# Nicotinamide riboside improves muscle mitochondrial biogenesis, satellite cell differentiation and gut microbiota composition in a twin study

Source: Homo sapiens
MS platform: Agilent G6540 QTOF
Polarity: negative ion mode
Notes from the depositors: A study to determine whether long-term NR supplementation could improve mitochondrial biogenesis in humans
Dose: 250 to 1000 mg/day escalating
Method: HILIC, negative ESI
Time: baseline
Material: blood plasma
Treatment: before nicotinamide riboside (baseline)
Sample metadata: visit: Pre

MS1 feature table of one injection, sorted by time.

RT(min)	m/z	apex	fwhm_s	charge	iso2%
3.71	738.999	7.6e2	13	-	-
3.72	410.993	1.1e3	23	-	-
3.72	547.002	1.1e3	30	-	-
3.72	388.988	9.7e2	8	-	-
3.72	418.989	9.2e2	2	-	-
3.72	370.996	9.0e2	10	-	-
3.72	544.996	8.9e2	14	-	-
3.72	741.000	8.4e2	15	-	-
3.72	877.009	8.2e2	13	-	-
3.72	389.004	8.1e2	7	-	-
3.72	616.992	7.9e2	5	-	-
3.72	288.995	7.6e2	15	-	-
3.72	619.004	7.6e2	3	-	-
3.73	542.997	1.0e3	7	-	-
3.73	596.998	9.9e2	32	-	-
3.73	406.991	9.1e2	10	-	-
3.73	871.010	8.3e2	8	-	-
3.73	558.991	7.7e2	4	-	-
3.73	1035.004	7.6e2	21	-	-
3.74	514.997	1.1e3	7	-	-
3.74	711.006	9.7e2	14	-	-
3.74	464.999	9.4e2	32	-	-
3.74	628.993	9.3e2	8	-	-
3.74	556.998	9.3e2	51	-	-
3.74	763.000	8.1e2	5	-	-
3.74	316.986	7.8e2	4	-	-
3.74	612.998	7.8e2	4	-	-
3.75	522.995	1.1e3	38	-	-
3.75	373.010	9.2e2	5	-	-
3.75	550.993	8.2e2	9	-	-
3.75	362.987	8.2e2	7	-	-
3.76	524.993	9.6e2	20	-	-
3.76	797.002	8.7e2	12	-	-
3.76	691.001	8.5e2	4	-	-
3.76	765.007	7.7e2	8	-	-
3.77	318.983	1.0e3	7	-	-
3.77	569.000	1.0e3	34	-	-
3.77	256.987	9.8e2	18	-	-
3.77	580.991	8.3e2	8	-	-
3.77	392.986	8.0e2	3	-	-
3.77	702.996	7.6e2	6	-	-
3.78	566.994	9.1e2	4	-	-
3.78	480.998	8.9e2	4	-	-
3.78	625.001	8.9e2	17	-	-
3.78	809.012	7.7e2	12	-	-
3.79	667.005	7.9e2	5	-	-
3.80	318.988	1.1e3	12	-	-
3.80	460.997	1.0e3	20	-	-
3.80	526.994	1.0e3	4	-	-
3.80	611.001	9.7e2	13	-	-
3.80	378.999	9.6e2	26	-	-
3.80	290.992	9.0e2	5	-	-
3.80	312.993	8.2e2	12	-	-
3.81	559.006	1.0e3	4	-	-
3.81	515.003	1.0e3	4	-	-
3.81	416.991	8.7e2	5	-	-
3.81	647.008	8.2e2	9	-	-
3.81	692.994	8.0e2	11	-	-
3.82	306.999	1.2e3	6	-	-
3.82	606.999	1.0e3	26	-	-
3.82	296.997	1.0e3	29	-	-
3.82	683.001	9.9e2	12	-	-
3.82	228.991	9.6e2	53	-	-
3.82	180.989	9.3e2	9	-	-
3.82	769.005	9.0e2	24	-	-
3.82	574.999	8.8e2	23	-	-
3.82	620.999	8.7e2	25	-	-
3.82	652.997	7.9e2	18	-	-
3.83	466.991	1.1e3	8	-	-
3.83	632.996	9.5e2	9	-	-
3.83	388.995	8.7e2	4	-	-
3.83	627.002	8.3e2	9	-	-
3.84	570.998	1.0e3	17	-	-
3.84	342.985	1.0e3	7	-	-
3.84	314.988	9.9e2	6	-	-
3.84	535.002	9.8e2	3	-	-
3.84	651.000	9.7e2	48	-	-
3.84	877.005	8.5e2	15	-	-
3.85	280.986	8.9e2	12	-	-
3.85	446.996	8.3e2	50	-	-
3.85	410.989	8.3e2	4	-	-
3.85	756.993	8.1e2	4	-	-
3.85	827.002	7.9e2	3	-	-
3.85	320.994	7.7e2	9	-	-
3.86	356.999	1.1e3	10	-	-
3.86	615.000	1.1e3	67	-	-
3.86	336.989	1.0e3	24	-	-
3.86	537.005	9.8e2	7	-	-
3.86	392.988	9.5e2	7	-	-
3.86	592.994	8.9e2	11	-	-
3.86	420.997	8.9e2	9	-	-
3.86	633.006	8.4e2	9	-	-
3.87	619.006	1.1e3	11	-	-
3.87	444.993	9.8e2	10	-	-
3.87	290.988	9.5e2	8	-	-
3.87	767.001	7.9e2	22	-	-
3.87	1033.994	7.9e2	40	-	-
3.88	396.991	9.1e2	15	-	-
3.88	805.004	7.7e2	18	-	-
3.89	118.993	1.0e3	23	-	-
3.89	346.995	9.4e2	35	-	-
3.89	695.007	9.2e2	6	-	-
3.89	302.986	9.2e2	5	-	-
3.89	458.989	9.1e2	7	-	-
3.89	370.999	8.6e2	12	-	-
3.90	558.997	1.0e3	5	-	-
3.90	256.987	1.0e3	24	-	-
3.90	486.997	9.9e2	19	-	-
3.90	484.996	9.8e2	18	-	-
3.90	362.992	8.3e2	6	-	-
3.91	594.998	1.2e3	12	-	-
3.91	588.998	9.3e2	25	-	-
3.91	580.999	9.3e2	6	-	-
3.91	560.996	9.2e2	43	-	-
3.91	693.002	9.2e2	26	-	-
3.91	338.993	9.1e2	5	-	-
3.91	785.004	9.0e2	18	-	-
3.91	512.996	7.7e2	14	-	-
3.91	336.994	7.6e2	4	-	-
3.92	292.986	1.2e3	13	-	-
3.92	631.002	9.5e2	22	-	-
3.92	644.998	9.3e2	6	-	-
3.92	330.994	9.1e2	5	-	-
3.92	316.995	9.0e2	12	-	-
3.92	412.998	8.2e2	13	-	-
3.93	466.997	1.1e3	34	-	-
3.93	542.991	7.9e2	7	-	-
3.94	704.996	1.0e3	18	-	-
3.94	480.995	9.9e2	20	-	-
3.94	478.997	9.2e2	15	-	-
3.94	626.995	8.9e2	8	-	-
3.94	672.995	8.5e2	13	-	-
3.94	726.999	8.3e2	20	-	-
3.94	819.003	8.3e2	22	-	-
3.94	304.989	8.1e2	25	-	-
3.94	579.003	8.0e2	7	-	-
3.94	700.998	7.6e2	15	-	-
3.95	458.996	1.1e3	6	-	-
3.95	424.991	1.1e3	30	-	-
3.95	488.995	1.0e3	27	-	-
3.95	657.000	9.4e2	26	-	-
3.95	288.995	8.6e2	10	-	-
3.95	262.993	8.1e2	15	-	-
3.96	508.995	1.1e3	28	-	-
3.96	400.990	9.9e2	11	-	-
3.96	318.989	9.7e2	4	-	-
3.96	322.994	9.2e2	8	-	-
3.96	447.004	9.1e2	10	-	-
3.96	410.994	8.5e2	6	-	-
3.96	519.002	8.1e2	4	-	-
3.96	609.001	7.6e2	6	-	-
3.97	481.000	8.1e2	7	-	-
3.97	738.999	7.7e2	13	-	-
3.98	789.003	9.4e2	25	-	-
3.98	386.988	9.1e2	9	-	-
3.98	242.989	8.1e2	19	-	-
3.98	757.005	7.8e2	18	-	-
3.98	170.944	7.6e2	22	-	-
3.99	400.996	1.1e3	6	-	-
3.99	372.998	9.6e2	30	-	-
3.99	534.997	9.5e2	8	-	-
3.99	532.989	8.9e2	3	-	-
3.99	593.002	8.8e2	6	-	-
3.99	711.008	8.0e2	15	-	-
4.00	433.000	1.2e3	6	-	-
4.00	452.997	9.2e2	9	-	-
4.01	514.997	1.1e3	12	-	-
4.01	482.997	1.1e3	57	-	-
4.01	629.003	1.1e3	18	-	-
4.01	434.995	1.0e3	20	-	-
4.01	624.997	9.3e2	18	-	-
4.01	388.994	9.3e2	7	-	-
4.01	306.996	9.0e2	8	-	-
4.01	699.006	8.7e2	7	-	-
4.01	993.015	8.6e2	4	-	-
4.01	604.996	8.2e2	3	-	-
4.01	352.994	8.0e2	7	-	-
4.01	436.994	7.9e2	3	-	-
4.01	643.003	7.8e2	13	-	-
4.01	761.003	7.6e2	18	-	-
4.02	530.997	1.1e3	15	-	-
4.02	344.989	1.0e3	4	-	-
4.02	585.003	1.0e3	5	-	-
4.02	392.985	9.7e2	11	-	-
4.02	338.989	9.3e2	13	-	-
4.02	417.002	8.2e2	7	-	-
4.02	380.993	8.2e2	9	-	-
4.02	542.998	8.1e2	6	-	-
4.03	505.000	1.1e3	56	-	-
4.03	567.000	1.0e3	37	-	-
4.03	392.996	9.8e2	13	-	-
4.03	238.995	9.0e2	13	-	-
4.03	341.000	9.0e2	10	-	-
4.03	496.997	8.5e2	20	-	-
4.03	755.002	8.4e2	59	-	-
4.03	526.993	7.8e2	12	-	-
4.04	681.000	9.1e2	4	-	-
4.04	631.003	9.0e2	9	-	-
4.04	775.005	8.8e2	48	-	-
4.04	685.002	8.6e2	31	-	-
4.04	710.999	8.5e2	20	-	-
4.04	735.006	8.2e2	9	-	-
4.04	752.996	8.1e2	13	-	-
4.04	317.003	8.1e2	4	-	-
4.04	644.991	7.9e2	6	-	-
4.04	635.003	7.8e2	7	-	-
4.05	474.998	1.0e3	15	-	-
4.05	468.994	9.7e2	20	-	-
4.05	613.001	9.6e2	33	-	-
4.05	845.009	9.3e2	22	-	-
4.05	594.993	9.0e2	24	-	-
4.05	736.999	8.5e2	18	-	-
4.05	725.002	8.1e2	24	-	-
4.05	839.005	7.6e2	4	-	-
4.06	572.997	1.1e3	15	-	-
4.06	384.994	1.0e3	13	-	-
4.06	368.995	9.9e2	9	-	-
4.06	492.996	9.3e2	23	-	-
4.06	532.997	9.2e2	3	-	-
4.06	707.007	8.7e2	34	-	-
4.06	566.991	8.6e2	9	-	-
4.06	242.988	8.2e2	8	-	-
4.06	633.004	7.9e2	6	-	-
4.06	787.003	7.9e2	14	-	-
4.07	368.990	1.1e3	37	-	-
4.07	402.995	9.1e2	43	-	-
4.07	733.007	9.0e2	18	-	-
4.07	192.990	8.3e2	12	-	-
4.07	360.993	7.7e2	13	-	-
4.08	723.001	1.1e3	57	-	-
4.08	649.004	9.8e2	20	-	-
4.08	600.999	9.5e2	36	-	-
4.08	250.993	9.3e2	9	-	-
4.08	420.999	8.8e2	8	-	-
4.08	618.998	8.4e2	25	-	-
4.08	436.991	8.4e2	7	-	-
4.08	809.005	7.6e2	30	-	-
4.09	587.000	1.1e3	11	-	-
4.09	458.993	1.0e3	10	-	-
4.09	450.995	1.0e3	37	-	-
4.09	536.999	9.3e2	27	-	-
4.09	659.000	8.6e2	13	-	-
4.09	590.991	8.4e2	6	-	-
4.09	322.990	8.3e2	7	-	-
4.10	563.000	1.1e3	19	-	-
4.10	694.994	9.0e2	4	-	-
4.10	494.997	8.7e2	22	-	-
4.10	688.992	8.6e2	9	-	-
4.10	807.013	8.2e2	10	-	-
4.10	296.995	7.8e2	5	-	-
4.11	356.990	1.0e3	4	-	-
4.11	675.001	9.6e2	17	-	-
4.11	689.003	9.0e2	11	-	-
4.11	550.999	8.9e2	18	-	-
4.11	284.998	8.7e2	17	-	-
4.11	340.999	7.6e2	2	-	-
4.12	546.998	1.0e3	42	-	-
4.12	719.002	8.8e2	28	-	-
4.12	469.004	8.5e2	6	-	-
4.12	444.989	8.1e2	12	-	-
4.13	470.996	1.0e3	40	-	-
4.13	452.996	1.0e3	4	-	-
4.13	603.002	1.0e3	5	-	-
4.13	446.998	1.0e3	4	-	-
4.13	578.999	9.0e2	18	-	-
4.13	321.001	8.8e2	7	-	-
4.13	717.002	8.1e2	41	-	-
4.13	348.996	8.1e2	12	-	-
4.13	599.007	7.8e2	3	-	-
4.14	502.999	1.0e3	22	-	-
4.14	683.005	1.0e3	34	-	-
4.14	616.999	1.0e3	45	-	-
4.14	342.989	9.6e2	26	-	-
4.14	515.003	9.6e2	14	-	-
4.14	430.994	9.4e2	46	-	-
4.14	516.993	8.9e2	12	-	-
4.14	412.995	8.8e2	26	-	-
4.14	484.996	8.7e2	9	-	-
4.14	771.004	8.4e2	42	-	-
4.14	837.009	8.3e2	29	-	-
4.14	510.998	8.0e2	10	-	-
4.14	476.994	7.8e2	25	-	-
4.14	831.003	7.7e2	29	-	-
4.14	604.998	7.6e2	7	-	-
4.15	514.996	1.1e3	26	-	-
4.15	564.997	1.1e3	52	-	-
4.15	486.997	1.0e3	10	-	-
4.15	448.998	1.0e3	25	-	-
4.15	455.001	9.8e2	31	-	-
4.15	644.996	9.6e2	10	-	-
4.15	795.002	9.0e2	31	-	-
4.15	662.998	9.0e2	28	-	-
4.15	542.995	8.4e2	27	-	-
4.15	370.990	8.3e2	6	-	-
4.15	741.003	8.1e2	29	-	-
4.15	404.988	8.0e2	3	-	-
4.15	362.994	7.9e2	29	-	-
4.15	813.007	7.9e2	12	-	-
4.16	432.995	1.1e3	32	-	-
4.16	436.999	9.4e2	10	-	-
4.16	366.996	9.4e2	13	-	-
4.16	608.999	9.2e2	9	-	-
4.16	523.002	9.2e2	9	-	-
4.16	592.996	8.9e2	9	-	-
4.16	370.998	8.8e2	19	-	-
4.16	346.998	8.7e2	8	-	-
4.16	389.002	8.2e2	4	-	-
4.16	629.008	8.2e2	8	-	-
4.17	382.996	1.1e3	54	-	-
4.17	535.000	1.1e3	11	-	-
4.17	498.999	1.0e3	25	-	-
4.17	350.996	1.0e3	17	-	-
4.17	414.995	9.9e2	29	-	-
4.17	751.005	9.5e2	17	-	-
4.17	549.001	9.3e2	42	-	-
4.17	623.002	9.3e2	10	-	-
4.17	398.998	9.2e2	18	-	-
4.17	631.000	9.2e2	20	-	-
4.17	494.989	8.9e2	6	-	-
4.17	909.010	8.1e2	33	-	-
4.17	773.001	7.9e2	31	-	-
4.17	442.996	7.9e2	32	-	-
4.17	953.008	7.9e2	21	-	-
4.17	703.000	7.7e2	21	-	-
4.18	697.000	1.1e3	50	-	-
4.18	739.002	9.8e2	13	-	-
4.18	480.989	9.7e2	4	-	-
4.18	306.999	9.7e2	30	-	-
4.18	130.993	9.6e2	13	-	-
4.18	701.002	9.3e2	24	-	-
4.18	538.996	9.1e2	20	-	-
4.18	426.996	8.4e2	9	-	-
4.18	518.993	8.3e2	7	-	-
4.18	654.998	8.3e2	23	-	-
4.18	653.004	8.2e2	22	-	-
4.18	887.007	8.1e2	27	-	-
4.18	378.993	8.1e2	9	-	-
4.18	744.989	7.9e2	7	-	-
4.18	694.986	7.7e2	7	-	-
4.18	404.997	7.7e2	10	-	-
4.19	394.989	9.9e2	9	-	-
4.19	384.994	9.4e2	24	-	-
4.19	600.990	8.8e2	4	-	-
4.19	570.997	8.2e2	19	-	-
4.19	625.001	7.7e2	12	-	-
4.21	274.995	1.1e3	10	-	-
4.21	584.998	1.0e3	31	-	-
4.21	338.996	9.4e2	10	-	-
4.21	520.997	9.4e2	21	-	-
4.21	603.001	8.3e2	20	-	-
4.21	651.001	8.1e2	24	-	-
4.22	426.991	1.0e3	18	-	-
4.22	478.993	9.9e2	34	-	-
4.22	336.994	9.5e2	5	-	-
4.22	634.992	9.2e2	12	-	-
4.22	669.001	9.2e2	28	-	-
4.22	462.995	8.9e2	32	-	-
4.22	745.000	8.5e2	4	-	-
4.22	513.000	8.5e2	27	-	-
4.22	639.001	8.4e2	24	-	-
4.22	661.003	8.4e2	35	-	-
4.23	352.990	1.2e3	12	-	-
4.23	418.995	1.1e3	45	-	-
4.23	420.996	1.0e3	13	-	-
4.23	698.999	9.3e2	14	-	-
4.23	485.000	9.0e2	12	-	-
4.23	499.003	9.0e2	4	-	-
4.23	118.993	7.9e2	10	-	-
4.24	302.989	1.1e3	24	-	-
4.24	619.002	9.3e2	17	-	-
4.24	682.993	9.2e2	11	-	-
4.24	550.997	9.1e2	12	-	-
4.24	673.003	8.8e2	15	-	-
4.24	500.991	8.8e2	6	-	-
4.24	252.992	8.8e2	3	-	-
4.24	380.997	8.5e2	4	-	-
4.24	578.997	8.2e2	15	-	-
4.24	605.007	7.6e2	10	-	-
4.25	592.997	1.0e3	2	-	-
4.25	298.996	9.6e2	25	-	-
4.25	487.005	9.2e2	6	-	-
4.25	647.002	9.0e2	35	-	-
4.25	628.997	8.7e2	6	-	-
4.25	460.996	8.7e2	23	-	-
4.25	423.006	8.7e2	7	-	-
4.25	559.000	7.9e2	11	-	-
4.26	367.000	9.7e2	9	-	-
4.26	598.998	9.6e2	25	-	-
4.26	472.996	9.4e2	10	-	-
4.26	705.006	8.8e2	11	-	-
4.26	640.998	8.8e2	46	-	-
4.26	609.004	7.6e2	3	-	-
4.27	332.998	1.0e3	37	-	-
4.28	600.997	1.0e3	22	-	-
4.28	468.993	1.0e3	7	-	-
4.28	354.993	9.5e2	8	-	-
4.28	574.995	8.2e2	13	-	-
4.28	492.992	8.0e2	9	-	-
4.28	334.991	7.9e2	8	-	-
4.28	508.996	7.8e2	7	-	-
